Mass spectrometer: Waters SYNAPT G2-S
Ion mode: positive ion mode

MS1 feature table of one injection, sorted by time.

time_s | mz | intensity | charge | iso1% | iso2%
273 | 235.095 | 1.8e3 | - | - | -
273 | 175.111 | 1.8e3 | - | - | -
273 | 189.127 | 1.6e3 | - | - | -
273 | 297.166 | 1.5e3 | - | - | -
273 | 145.064 | 1.4e3 | - | - | -
273 | 179.107 | 1.4e3 | - | - | -
273 | 173.096 | 1.2e3 | - | - | -
273 | 203.142 | 1.2e3 | - | - | -
273 | 351.141 | 1.1e3 | - | - | -
273 | 159.080 | 1.1e3 | - | - | -
273 | 187.075 | 1.1e3 | - | - | -
273 | 141.070 | 1.0e3 | - | - | -
273 | 232.996 | 9.2e2 | - | - | -
273 | 217.031 | 8.9e2 | - | - | -
273 | 263.163 | 5.9e2 | - | - | -
278 | 207.110 | 6.5e2 | - | - | -
281 | 451.154 | 2.7e3 | - | - | -
281 | 354.226 | 2.1e3 | - | - | -
281 | 143.107 | 1.9e3 | - | - | -
281 | 545.283 | 1.1e3 | 2 | 73 | -
281 | 272.185 | 1.1e3 | - | - | -
281 | 130.966 | 7.2e2 | - | - | -
281 | 192.948 | 6.8e2 | - | - | -
281 | 425.175 | 6.0e2 | - | - | -
281 | 237.934 | 4.4e2 | - | - | -
285 | 343.128 | 2.5e3 | - | - | -
285 | 148.112 | 2.1e3 | - | - | -
285 | 147.081 | 1.1e3 | - | - | -
285 | 181.933 | 4.1e2 | - | - | -
290 | 457.202 | 3.0e3 | - | - | -
290 | 374.162 | 2.9e3 | - | - | -
290 | 310.086 | 2.7e3 | - | - | -
290 | 291.119 | 2.3e3 | - | - | -
290 | 219.138 | 1.7e3 | - | - | -
290 | 163.112 | 1.5e3 | - | - | -
290 | 223.169 | 1.2e3 | - | - | -
290 | 279.121 | 9.1e2 | - | - | -
290 | 131.951 | 5.0e2 | - | - | -
293 | 356.242 | 1.4e3 | - | - | -
293 | 427.232 | 9.5e2 | - | - | -
293 | 291.156 | 6.2e2 | - | - | -
293 | 489.190 | 4.3e2 | - | - | -
293 | 261.130 | 3.3e2 | - | - | -
298 | 307.115 | 1.9e3 | - | - | -
298 | 283.164 | 1.2e3 | - | - | -
298 | 486.230 | 1.0e3 | - | - | -
298 | 144.992 | 9.1e2 | - | - | -
298 | 167.917 | 8.0e2 | - | - | -
298 | 323.181 | 7.2e2 | - | - | -
298 | 191.940 | 6.7e2 | - | - | -
298 | 170.098 | 4.6e2 | - | - | -
298 | 255.158 | 3.9e2 | - | - | -
298 | 481.206 | 3.4e2 | - | - | -
301 | 120.081 | 1.3e3 | - | - | -
301 | 138.091 | 1.3e3 | - | - | -
301 | 471.181 | 9.3e2 | - | - | -
301 | 184.885 | 3.7e2 | - | - | -
306 | 450.230 | 3.2e3 | - | - | -
306 | 391.133 | 3.2e3 | - | - | -
306 | 123.081 | 2.3e3 | - | - | -
306 | 283.084 | 1.8e3 | - | - | -
306 | 199.021 | 1.8e3 | - | - | -
306 | 175.075 | 1.6e3 | - | - | -
306 | 327.166 | 1.6e3 | - | - | -
306 | 171.149 | 7.9e2 | - | - | -
306 | 487.224 | 6.2e2 | - | - | -
306 | 193.916 | 3.8e2 | - | - | -
306 | 309.935 | 3.6e2 | - | - | -
306 | 137.964 | 2.9e2 | - | - | -
310 | 195.912 | 3.3e3 | - | - | -
310 | 209.116 | 3.2e3 | - | - | -
310 | 325.067 | 3.1e3 | - | - | -
310 | 298.200 | 2.0e3 | - | - | -
310 | 177.054 | 1.9e3 | - | - | -
310 | 137.060 | 1.1e3 | - | - | -
310 | 476.245 | 9.0e2 | - | - | -
310 | 461.106 | 8.9e2 | - | - | -
310 | 245.115 | 8.5e2 | - | - | -
310 | 427.151 | 8.0e2 | - | - | -
313 | 360.237 | 1.3e3 | - | - | -
313 | 218.928 | 9.7e2 | - | - | -
313 | 236.938 | 9.3e2 | - | - | -
313 | 159.957 | 9.2e2 | - | - | -
313 | 142.966 | 7.3e2 | - | - | -
313 | 114.971 | 7.1e2 | - | - | -
313 | 454.211 | 4.6e2 | - | - | -
318 | 137.987 | 3.0e3 | - | - | -
318 | 345.177 | 2.4e3 | 1 | 31 | -
318 | 467.187 | 1.6e3 | - | - | -
318 | 151.922 | 1.2e3 | - | - | -
318 | 411.234 | 1.2e3 | - | - | -
318 | 124.956 | 3.7e2 | - | - | -
318 | 213.922 | 3.0e2 | - | - | -
321 | 293.137 | 2.3e3 | - | - | -
321 | 190.933 | 1.7e3 | - | - | -
321 | 268.910 | 1.5e3 | - | - | -
321 | 283.164 | 1.5e3 | - | - | -
321 | 305.146 | 1.2e3 | - | - | -
321 | 567.298 | 1.2e3 | 2 | 86 | -
321 | 126.971 | 1.1e3 | - | - | -
